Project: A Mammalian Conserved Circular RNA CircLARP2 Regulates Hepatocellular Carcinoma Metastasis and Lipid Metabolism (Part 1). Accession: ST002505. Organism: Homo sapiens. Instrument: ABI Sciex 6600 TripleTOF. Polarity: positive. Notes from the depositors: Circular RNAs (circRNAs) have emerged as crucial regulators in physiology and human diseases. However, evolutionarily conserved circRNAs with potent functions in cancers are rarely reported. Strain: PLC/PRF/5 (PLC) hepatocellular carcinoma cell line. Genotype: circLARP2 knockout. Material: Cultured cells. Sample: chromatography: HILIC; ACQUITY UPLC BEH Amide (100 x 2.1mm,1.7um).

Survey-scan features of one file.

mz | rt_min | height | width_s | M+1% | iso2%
215.1788 | 16.41 | 1.8e6 | 5 | - | -
503.4600 | 16.41 | 1.7e6 | 6 | - | -
479.3148 | 16.41 | 1.7e6 | 3 | - | -
517.4751 | 16.41 | 1.7e6 | 5 | - | -
303.1582 | 16.41 | 1.6e6 | 3 | - | -
1743.3969 | 16.41 | 1.6e6 | 3 | - | -
750.7315 | 16.41 | 1.6e6 | 3 | - | -
201.1632 | 16.41 | 1.6e6 | 4 | - | -
759.5713 | 16.41 | 1.5e6 | 57 | - | -
217.0853 | 16.41 | 1.5e6 | 5 | - | -
287.1633 | 16.41 | 1.5e6 | 3 | - | -
1203.3341 | 16.42 | 4.6e6 | 6 | 90 | 59
631.4706 | 16.42 | 3.2e6 | 5 | 47 | -
453.2991 | 16.42 | 2.7e6 | 7 | - | -
1496.0396 | 16.42 | 2.6e6 | 17 | - | -
245.1165 | 16.42 | 2.2e6 | 4 | - | -
257.2256 | 16.42 | 2.0e6 | 6 | - | -
243.2103 | 16.42 | 1.9e6 | 5 | - | -
233.1165 | 16.42 | 1.9e6 | 5 | - | -
1503.0965 | 16.42 | 1.8e6 | 12 | - | -
550.3959 | 16.42 | 1.8e6 | 5 | - | -
273.1479 | 16.42 | 1.7e6 | 3 | - | -
249.1115 | 16.42 | 1.6e6 | 5 | - | -
203.1060 | 16.42 | 1.5e6 | 5 | - | -
549.4868 | 16.43 | 2.4e7 | 12 | - | -
740.6745 | 16.43 | 1.4e7 | 6 | 53 | -
1202.3324 | 16.43 | 3.1e6 | 6 | - | -
245.2257 | 16.43 | 2.3e6 | 6 | - | -
223.0958 | 16.43 | 2.2e6 | 6 | - | -
573.4866 | 16.44 | 2.5e7 | 9 | 40 | -
495.4401 | 16.44 | 8.9e6 | 6 | 35 | -
467.4085 | 16.44 | 6.1e6 | 5 | 29 | -
523.4711 | 16.44 | 3.5e6 | 9 | 47 | -
784.7527 | 16.44 | 3.0e6 | 6 | 47 | -
521.4555 | 16.46 | 2.0e7 | 7 | 38 | -
493.4241 | 16.46 | 1.0e7 | 7 | 35 | -
1479.0090 | 16.46 | 3.0e6 | 23 | - | -
370.3541 | 16.46 | 2.6e6 | 10 | - | -
664.6957 | 16.47 | 2.7e6 | 5 | 68 | -
1466.9427 | 16.47 | 2.1e6 | 7 | - | -
802.7630 | 16.47 | 2.1e6 | 11 | - | -
797.6614 | 16.48 | 4.3e6 | 9 | 39 | -
371.2938 | 16.48 | 1.9e6 | 5 | - | -
814.6323 | 16.48 | 1.8e6 | 28 | - | -
771.6459 | 16.48 | 1.8e6 | 7 | - | -
983.8498 | 16.50 | 6.6e6 | 7 | 80 | 22
802.7059 | 16.50 | 6.6e6 | 5 | 64 | 33
1035.8810 | 16.50 | 3.5e6 | 10 | 67 | -
718.8152 | 16.50 | 2.6e6 | 5 | 60 | -
849.7650 | 16.50 | 2.2e6 | 10 | - | -
1073.8976 | 16.50 | 1.6e6 | 13 | 74 | -
1123.9121 | 16.50 | 1.5e6 | 6 | 91 | -
1471.9562 | 16.50 | 1.5e6 | 15 | - | -
1475.9855 | 16.51 | 1.2e7 | 9 | 93 | 52
599.5022 | 16.51 | 1.1e7 | 10 | 38 | -
1499.0657 | 16.51 | 9.4e6 | 9 | 89 | 45
1009.8652 | 16.51 | 6.1e6 | 8 | 77 | 24
519.4398 | 16.51 | 4.4e6 | 10 | 40 | -
688.6953 | 16.51 | 2.3e6 | 6 | 63 | -
1363.9616 | 16.51 | 1.5e6 | 8 | 67 | -
971.8483 | 16.55 | 6.3e6 | 8 | 72 | 19
1097.8963 | 16.55 | 2.5e6 | 6 | 68 | -
824.6811 | 16.55 | 1.6e6 | 12 | 40 | -
627.5335 | 16.56 | 9.7e6 | 11 | 40 | -
1389.9777 | 16.56 | 9.6e6 | 8 | 86 | 39
1408.0076 | 16.56 | 5.4e6 | 6 | 40 | 22
251.2001 | 16.56 | 2.4e6 | 200 | - | -
1434.0236 | 16.57 | 2.2e7 | 9 | 54 | 22
1437.9745 | 16.57 | 1.4e7 | 8 | 80 | 42
1481.0309 | 16.57 | 4.9e6 | 12 | - | -
862.7054 | 16.57 | 3.6e6 | 5 | - | -
722.6434 | 16.57 | 3.5e6 | 5 | 62 | -
694.6122 | 16.57 | 3.5e6 | 5 | 45 | -
1411.9591 | 16.57 | 2.7e6 | 9 | 97 | -
886.7584 | 16.57 | 1.6e6 | 11 | 63 | -
1461.0477 | 16.59 | 1.0e7 | 10 | 66 | 33
1497.0510 | 16.59 | 4.4e6 | 9 | 89 | -
970.7840 | 16.59 | 3.6e6 | 5 | 80 | -
998.8142 | 16.59 | 3.1e6 | 6 | 77 | -
944.7692 | 16.59 | 2.7e6 | 5 | - | -
1502.0006 | 16.59 | 1.8e6 | 6 | 88 | -
1042.8393 | 16.60 | 3.9e6 | 7 | 74 | 25
823.6773 | 16.62 | 2.8e6 | 12 | - | -
1442.0093 | 16.63 | 2.3e7 | 7 | 84 | 41
520.5081 | 16.63 | 1.8e7 | 6 | 34 | -
1460.0403 | 16.63 | 1.3e7 | 8 | - | -
845.7404 | 16.63 | 1.3e7 | 21 | - | -
1463.9887 | 16.63 | 7.7e6 | 7 | 81 | 45
264.2681 | 16.63 | 4.4e6 | 6 | 25 | -
587.5022 | 16.63 | 3.2e6 | 9 | 43 | -
849.6928 | 16.63 | 2.7e6 | 7 | 43 | 28
615.5336 | 16.63 | 2.7e6 | 11 | 46 | -
802.7629 | 16.63 | 1.7e6 | 6 | - | -
502.4976 | 16.63 | 1.5e6 | 6 | 40 | -
786.6740 | 16.64 | 1.1e7 | 7 | 61 | 20
778.7629 | 16.64 | 4.6e6 | 5 | 53 | -
518.4924 | 16.64 | 3.8e6 | 7 | 38 | -
1487.0658 | 16.64 | 3.5e6 | 11 | 81 | -
764.7475 | 16.64 | 2.5e6 | 5 | 46 | -
373.2730 | 16.64 | 1.6e6 | 7 | - | -
